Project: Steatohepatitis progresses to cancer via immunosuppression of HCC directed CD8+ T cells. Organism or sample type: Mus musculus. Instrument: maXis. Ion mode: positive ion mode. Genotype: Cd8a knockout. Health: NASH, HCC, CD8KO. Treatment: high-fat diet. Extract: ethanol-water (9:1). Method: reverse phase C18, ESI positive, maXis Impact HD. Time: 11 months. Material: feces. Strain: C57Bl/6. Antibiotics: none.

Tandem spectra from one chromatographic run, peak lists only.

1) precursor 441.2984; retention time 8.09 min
83.083;1 135.119;1 161.139;1 163.146;1 165.089;1 166.095;1
175.119;1 201.157;1 209.149;1 226.114;1 245.222;1 265.131;1
283.240;1 331.271;1 350.673;1 367.305;1 421.324;1 422.318;1
437.381;1 439.313;3 439.381;2 441.299;100

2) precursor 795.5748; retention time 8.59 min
375.252;100 376.255;19 377.259;4 443.314;29 444.318;9 461.324;4

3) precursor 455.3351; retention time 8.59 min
85.068;2 115.034;4 131.080;1 132.064;2 136.128;2 189.135;2
202.167;2 224.173;2 225.189;2 258.125;2 307.224;1 355.268;2
377.159;2 382.282;2 419.317;3 435.304;2 452.377;2 453.261;4
453.300;2 453.340;2 453.366;3 455.337;100

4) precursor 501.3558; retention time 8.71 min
86.097;1 111.114;1 159.105;1 213.168;1 252.202;1 261.142;1
269.210;1 279.159;2 289.214;1 323.253;1 340.255;1 355.261;2
372.216;1 439.322;1 448.326;1 466.365;1 484.340;2 487.336;1
499.288;2 499.328;6 499.410;2 501.356;100

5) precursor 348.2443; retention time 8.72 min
83.083;5 95.087;5 112.028;29 121.034;13 131.001;8 135.116;7
149.017;10 175.115;5 219.209;7 223.054;17 230.135;23 237.224;21
238.230;13 255.229;10 293.183;18 311.189;27 311.258;8 312.191;6
329.201;22 329.272;7 330.200;6 348.245;100

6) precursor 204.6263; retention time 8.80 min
81.067;7 86.978;4 97.100;10 98.107;4 107.083;4 109.099;10
111.114;5 115.056;4 122.053;4 123.119;8 125.097;4 125.136;4
131.001;79 135.115;6 136.121;4 149.013;73 167.023;38 174.060;4
184.113;6 193.119;100 194.116;8 202.122;28

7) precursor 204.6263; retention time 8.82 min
81.068;14 83.086;5 86.976;3 95.084;7 107.086;3 109.100;4
121.101;8 130.092;3 131.003;18 149.013;32 150.018;4 154.132;3
161.101;4 163.146;4 167.023;18 184.114;6 188.232;3 193.118;100
193.863;3 194.115;6 195.115;3 202.126;12

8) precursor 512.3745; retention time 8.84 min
104.107;13 149.013;4 155.010;6 184.072;8 223.050;5 230.135;16
293.181;8 311.189;21 312.192;3 329.202;12 341.306;71 342.308;12
348.243;100 348.747;43 349.247;11 350.244;3 367.215;5 477.301;6
495.306;6 509.376;4 510.392;41 512.375;17

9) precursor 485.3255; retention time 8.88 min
104.109;3 119.086;2 155.012;3 163.076;6 164.040;2 164.078;3
173.022;4 262.157;11 321.283;4 341.303;3 344.234;3 348.745;2
447.344;4 466.333;3 467.354;2 469.339;3 470.772;2 482.321;3
482.395;3 483.312;18 483.388;5 485.323;100

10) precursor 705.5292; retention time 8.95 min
184.075;29 351.253;67 352.257;13 361.253;7 361.750;3 362.252;2
377.267;100 378.270;22 379.272;3 525.379;5 525.882;4 526.387;2
538.395;4 538.893;4 702.531;3 703.434;2 703.575;10

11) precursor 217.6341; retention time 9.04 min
79.056;9 81.067;39 82.983;8 95.082;20 105.044;6 112.987;15
119.084;16 123.121;10 128.117;9 131.002;54 134.102;9 135.114;10
143.123;9 145.100;8 149.013;52 167.021;25 177.011;7 177.158;8
197.120;58 199.145;8 205.988;7 206.127;100

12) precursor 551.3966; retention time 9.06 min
112.029;3 131.001;8 149.014;8 197.121;12 206.126;11 223.050;4
243.145;16 263.242;2 319.198;7 337.207;19 338.210;5 374.259;100
374.761;56 375.263;11 375.766;3 376.764;2 393.236;3 548.356;3
548.398;2 549.378;6 551.397;11

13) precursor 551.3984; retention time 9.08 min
123.118;3 131.003;8 149.013;5 197.121;13 206.127;6 243.147;8
263.238;3 319.195;9 320.203;2 337.207;24 337.277;3 338.213;4
355.218;2 374.259;100 374.698;2 374.761;50 375.262;16 376.257;2
393.234;3 549.384;2 551.399;8

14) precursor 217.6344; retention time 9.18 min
96.085;4 98.975;5 109.096;7 112.992;5 119.083;4 121.084;5
123.113;12 131.002;45 132.007;5 137.025;4 137.127;8 149.014;44
149.138;4 153.005;5 167.019;13 185.031;5 188.112;5 197.094;6
197.121;79 199.113;7 206.125;100 215.127;9

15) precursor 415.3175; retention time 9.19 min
95.084;9 97.065;24 99.080;12 109.101;17 121.099;9 122.025;8
130.049;9 147.116;11 155.146;9 161.133;15 179.182;10 229.194;10
245.229;29 251.198;9 263.237;100 264.241;9 299.209;10 337.277;41
355.293;13 413.267;12 413.297;12 415.320;40

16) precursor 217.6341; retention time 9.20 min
81.070;5 83.082;4 93.066;2 95.085;3 107.085;4 123.118;4
131.001;19 134.009;2 136.122;2 139.139;2 147.118;4 149.013;16
167.025;9 193.161;3 197.121;100 199.118;4 206.126;86 215.128;6

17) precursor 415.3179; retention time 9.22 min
81.069;19 109.064;14 109.099;26 113.094;12 123.115;12 147.115;15
157.106;15 163.155;21 179.180;12 245.225;50 246.230;16 263.241;100
263.898;14 264.238;28 269.194;15 275.218;12 337.274;44 355.286;18
397.311;14 413.307;25 413.344;15 415.318;69

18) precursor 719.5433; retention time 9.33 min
337.210;2 365.267;19 366.271;6 368.258;5 368.761;3 374.260;5
377.268;100 378.272;18 379.275;3 545.399;3 545.897;3 551.399;2
717.452;2 717.523;4

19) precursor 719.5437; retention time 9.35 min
131.001;3 184.074;2 319.178;2 337.203;3 347.243;2 365.267;25
366.262;3 367.267;2 368.260;4 377.216;2 377.266;100 377.314;2
378.272;20 545.398;3 546.407;2 547.419;3 551.402;3 716.432;4
716.501;4 717.491;12

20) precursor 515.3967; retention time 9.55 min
95.084;2 112.027;4 131.002;5 142.027;15 149.012;3 223.051;8
231.144;17 295.194;4 313.204;7 331.217;10 350.260;100 350.761;31
351.262;8 351.759;3 387.244;9 405.255;3 513.356;15 515.392;26

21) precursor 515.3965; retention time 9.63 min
81.069;8 106.066;8 142.026;66 149.016;6 223.048;5 231.145;16
240.151;4 251.050;4 262.155;5 295.194;5 313.210;8 331.218;14
350.261;100 350.761;32 351.263;8 351.768;5 359.264;7 501.392;4
512.337;8 512.392;6 513.265;5 513.354;91

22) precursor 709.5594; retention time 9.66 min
353.267;100 354.271;20 355.273;3 363.266;6 363.772;2 379.283;83
380.287;19 381.293;2 528.409;3

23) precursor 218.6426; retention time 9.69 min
81.069;23 83.084;11 95.084;10 107.083;8 109.090;6 111.077;8
118.998;11 125.123;8 130.999;28 137.110;9 148.991;15 149.012;29
161.071;9 167.022;29 172.025;11 190.094;18 198.121;13 203.136;9
207.135;100 208.141;8 217.106;33 217.132;9

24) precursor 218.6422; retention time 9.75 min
86.976;9 93.067;9 96.087;8 97.098;13 98.099;9 98.979;18
131.002;25 132.012;6 135.116;25 136.123;9 149.010;39 150.017;10
151.015;12 153.164;7 167.027;40 177.062;9 179.120;16 185.052;4
185.104;10 190.094;11 207.135;100 217.106;52

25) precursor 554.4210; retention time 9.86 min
112.028;4 207.134;2 223.051;3 244.154;15 321.213;5 339.222;23
340.222;3 357.233;7 358.238;2 376.275;100 376.776;51 377.280;11
377.786;3 378.277;3 413.259;3 554.420;24

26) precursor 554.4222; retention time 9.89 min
131.003;3 207.136;5 223.049;3 244.153;12 321.210;10 339.220;23
339.294;2 340.227;7 357.233;6 376.276;100 376.777;54 377.281;8
377.786;3 395.245;4 396.791;2 554.423;28

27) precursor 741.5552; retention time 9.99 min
121.102;6 184.073;11 265.253;14 339.292;10 379.282;56 380.286;100
381.290;81 382.292;25 385.261;15 385.764;10 386.260;14 411.222;9
413.221;19 414.232;7 415.216;9 562.409;5 563.406;32 563.910;25
564.414;17 564.910;7 565.406;8 738.538;14

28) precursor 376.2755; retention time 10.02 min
83.083;6 95.085;7 107.089;5 111.119;9 112.030;8 121.103;7
131.002;7 135.116;7 149.011;7 244.151;9 247.246;18 265.254;25
266.253;6 321.209;11 339.223;53 339.290;21 340.228;11 340.291;9
357.231;15 357.298;31 358.304;12 376.275;100

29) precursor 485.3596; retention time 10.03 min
125.065;1 135.113;1 163.112;1 187.037;1 203.143;1 238.178;1
303.318;1 317.209;1 339.285;1 341.302;2 447.347;1 448.359;1
449.358;1 451.382;1 465.351;1 469.330;1 482.365;1 482.424;2
483.301;1 483.341;4 483.381;17 485.360;100

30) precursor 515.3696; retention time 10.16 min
119.086;2 150.137;2 169.106;2 189.131;2 191.106;6 232.149;2
235.094;4 235.208;2 271.146;2 290.189;6 292.197;4 462.299;3
480.283;2 495.331;2 497.327;3 497.361;5 499.373;2 504.331;2
512.349;16 513.251;2 513.355;77 515.370;100

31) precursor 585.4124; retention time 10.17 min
123.115;3 126.022;7 137.135;4 149.132;4 151.077;6 175.147;4
184.082;5 189.172;4 207.143;4 226.178;4 279.237;4 289.179;4
331.294;4 567.396;4 569.429;4 572.517;4 582.397;5 582.475;5
583.342;4 583.398;27 583.469;8 585.413;100

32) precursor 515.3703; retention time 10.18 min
135.119;4 142.024;3 177.087;2 191.106;17 261.144;3 277.214;3
290.181;6 291.196;4 292.202;3 317.204;3 355.228;2 361.291;2
462.291;4 495.351;5 497.353;4 498.291;3 498.392;3 512.306;4
512.350;11 512.442;2 513.356;100 515.370;95

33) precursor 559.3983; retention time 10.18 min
99.083;3 126.015;3 140.067;6 163.076;3 184.123;3 207.068;3
218.191;5 221.115;3 223.176;5 247.158;3 253.218;3 307.263;3
503.415;4 540.362;3 542.388;4 542.424;3 556.365;11 556.405;5
557.292;3 557.379;94 557.458;14 559.399;100

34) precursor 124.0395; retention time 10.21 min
112.906;3 124.039;100

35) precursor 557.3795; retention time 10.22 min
133.103;4 147.116;4 191.067;3 263.162;3 273.117;3 305.207;3
317.198;3 334.231;3 347.299;4 397.256;3 425.314;3 427.314;3
513.352;3 519.410;3 521.417;4 525.400;3 541.379;5 543.415;7
554.404;3 555.369;23 555.422;5 557.382;100

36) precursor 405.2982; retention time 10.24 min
107.061;1 120.056;1 120.081;13 121.083;1 123.119;1 149.135;2
152.153;1 166.087;22 167.090;4 172.119;1 176.117;1 189.910;2
199.153;1 251.162;1 254.155;1 257.195;1 277.230;1 321.075;1
358.309;2 403.279;3 403.329;1 405.299;100

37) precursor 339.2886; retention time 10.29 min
337.273;39 339.288;100

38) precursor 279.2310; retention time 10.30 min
86.096;10 97.101;11 107.088;8 109.098;20 113.100;12 131.076;10
135.124;11 137.132;14 149.103;15 155.084;12 164.112;13 204.195;17
217.195;14 219.132;11 220.216;10 221.012;9 233.192;11 242.137;9
245.237;10 263.236;10 277.252;11 279.231;100

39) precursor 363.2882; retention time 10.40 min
139.150;1 175.148;1 182.997;1 205.201;1 280.205;1 283.213;1
291.849;1 306.282;1 310.280;1 339.050;1 361.176;1 361.234;1
361.285;2 363.288;100

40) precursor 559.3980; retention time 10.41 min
157.100;2 197.083;4 213.162;2 223.069;2 225.043;2 299.079;2
301.218;4 302.221;2 319.227;2 373.104;2 513.385;2 539.374;2
541.386;8 542.389;3 543.409;3 544.408;2 556.369;5 556.427;2
557.299;3 557.384;58 557.463;3 559.397;100

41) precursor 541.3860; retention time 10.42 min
97.099;1 121.100;2 142.025;4 151.109;1 180.048;1 189.132;2
199.171;2 247.134;2 257.254;1 286.012;1 299.060;2 318.216;2
355.083;1 373.103;4 503.411;2 523.379;1 527.406;2 538.282;2
538.358;4 538.402;3 539.368;27 541.387;100

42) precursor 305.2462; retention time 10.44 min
91.056;5 109.101;4 119.087;4 137.127;4 157.989;4 163.150;5
179.138;4 180.104;4 205.165;3 207.172;3 241.216;7 243.008;3
261.228;3 277.091;3 289.221;3 289.258;9 290.237;3 303.244;5
305.245;100

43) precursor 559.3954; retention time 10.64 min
95.088;2 131.085;2 133.102;3 139.114;2 147.119;2 156.079;2
174.906;2 189.167;2 205.164;2 280.243;2 304.210;2 373.284;2
505.429;3 507.946;2 539.042;2 539.446;2 541.388;3 544.398;4
556.367;5 557.382;62 557.454;9 559.399;100

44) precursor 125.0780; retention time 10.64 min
78.032;84 80.047;100 106.026;80 107.070;96

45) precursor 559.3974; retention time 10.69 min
105.127;1 121.102;1 140.069;1 184.126;1 185.134;3 235.127;1
261.151;1 267.214;1 277.225;2 279.232;1 281.174;2 403.354;1
411.278;1 441.348;1 540.374;1 541.398;3 543.400;3 556.370;5
556.407;4 557.384;52 557.453;12 559.397;100

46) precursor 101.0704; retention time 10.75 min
100.074;40 100.110;18 100.512;26 101.072;100 101.207;5

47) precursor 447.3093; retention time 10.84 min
117.063;5 121.100;8 127.116;6 145.087;8 150.100;5 163.109;6
165.093;16 183.042;8 187.128;5 203.106;6 205.127;9 230.134;5
233.202;5 305.246;7 315.227;5 369.363;6 385.292;6 427.362;12
430.337;5 445.332;24 445.454;9 447.307;100

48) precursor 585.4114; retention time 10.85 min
112.926;4 140.071;5 205.087;6 223.154;4 248.110;4 251.206;4
299.142;26 300.141;6 305.176;6 385.322;4 529.424;5 538.351;4
547.425;4 567.397;4 569.433;5 582.329;4 582.411;6 582.447;5
582.724;4 583.399;40 583.480;15 585.414;100

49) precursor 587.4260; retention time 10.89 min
95.083;4 133.100;4 184.072;4 196.098;4 217.198;3 265.234;4
271.142;6 299.139;33 300.141;5 352.251;5 353.193;4 473.314;5
522.357;4 568.429;4 569.429;4 570.415;5 584.400;8 584.432;7
584.513;7 585.412;94 585.492;10 587.428;100

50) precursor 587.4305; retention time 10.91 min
115.089;4 133.103;4 135.119;7 140.070;6 155.117;3 299.140;20
300.147;10 334.731;4 456.366;4 526.437;4 531.443;4 566.739;4
567.394;4 571.390;4 571.437;5 572.438;4 584.274;4 584.407;17
585.284;5 585.413;100 585.488;11 587.429;72

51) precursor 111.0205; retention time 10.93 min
79.995;18 88.004;95 89.000;24 97.009;100 100.015;22 106.013;38
111.019;26

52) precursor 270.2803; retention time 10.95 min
111.082;8 157.974;8 198.124;10 223.152;9 229.134;12 242.142;8
252.125;10 253.091;5 270.284;100

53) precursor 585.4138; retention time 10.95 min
130.002;5 135.117;9 172.121;6 193.101;5 195.135;10 205.241;4
207.100;10 235.131;4 237.177;4 299.138;31 300.142;10 307.255;5
307.280;5 421.356;7 468.283;4 477.403;5 582.373;9 582.457;7
583.398;42 583.470;16 583.515;8 585.411;100

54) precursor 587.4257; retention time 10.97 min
90.053;4 123.117;4 171.109;4 187.147;5 210.161;4 240.138;3
279.229;5 291.177;4 299.138;17 307.264;6 318.210;4 393.318;4
568.384;4 569.412;5 571.502;4 573.449;4 584.402;9 584.436;7
584.526;4 585.287;4 585.412;100 587.427;100

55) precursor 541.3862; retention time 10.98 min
105.034;3 184.086;3 189.124;3 203.139;3 219.098;3 247.127;3
262.155;11 279.239;3 290.188;4 300.289;3 302.218;3 304.232;3
318.218;4 503.404;3 504.417;3 521.425;4 523.378;6 524.381;3
528.063;6 538.337;3 539.369;34 541.387;100

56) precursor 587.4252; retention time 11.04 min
121.101;5 212.128;4 220.104;3 225.106;7 236.138;3 239.022;3
240.129;4 271.146;6 286.132;6 299.139;100 300.142;28 301.154;21
571.434;5 571.513;4 584.265;8 584.403;4 584.438;5 584.559;4
585.272;8 585.415;57 585.484;16 587.430;70

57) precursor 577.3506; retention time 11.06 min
95.099;8 104.068;8 119.087;13 221.158;9 277.216;11 279.229;14
280.239;9 334.241;19 363.326;7 434.328;8 447.348;8 461.371;10
462.364;12 530.415;8 531.411;8 557.465;14 558.461;20 559.462;20
560.472;12 574.404;62 575.416;45 577.345;100

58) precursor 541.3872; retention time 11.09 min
163.072;3 189.119;2 191.105;4 221.995;2 234.087;1 235.216;2
261.149;2 262.158;2 282.277;2 290.189;2 329.252;2 334.233;2
363.339;2 459.389;1 487.412;2 503.413;2 504.418;3 523.378;3
524.383;2 525.368;2 539.372;19 541.386;100

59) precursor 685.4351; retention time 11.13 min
114.061;3 121.102;4 158.048;3 184.074;3 195.134;3 250.133;3
259.839;3 307.684;3 347.276;6 386.237;4 416.358;3 602.503;4
665.466;5 669.486;3 682.404;3 682.494;4 682.549;6 683.456;7
683.544;6 683.585;5 683.646;3 685.436;100

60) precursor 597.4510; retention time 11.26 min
116.069;3 176.121;3 191.149;2 219.135;5 261.145;5 275.236;2
279.227;4 318.218;7 319.221;3 337.285;2 576.461;2 577.422;2
577.458;2 582.449;3 593.901;3 594.415;4 594.506;4 595.368;3
595.438;23 595.502;8 595.914;2 597.447;100

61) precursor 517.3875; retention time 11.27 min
97.009;2 123.083;2 130.932;2 135.081;2 145.104;3 191.106;2
242.208;2 243.108;2 265.181;2 323.237;3 389.316;3 405.303;5
405.347;2 480.299;3 499.381;5 501.399;7 502.397;4 503.410;6
514.362;16 515.297;4 515.371;94 517.385;100

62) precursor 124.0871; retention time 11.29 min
78.033;3 124.087;100

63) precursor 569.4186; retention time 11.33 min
117.079;3 157.105;5 163.148;5 216.908;3 247.166;4 255.262;4
264.272;15 274.195;5 318.227;4 347.254;4 425.400;5 548.540;13
549.399;5 549.543;4 551.408;4 553.421;5 554.429;6 555.395;4
566.336;4 566.419;5 567.399;39 569.416;100
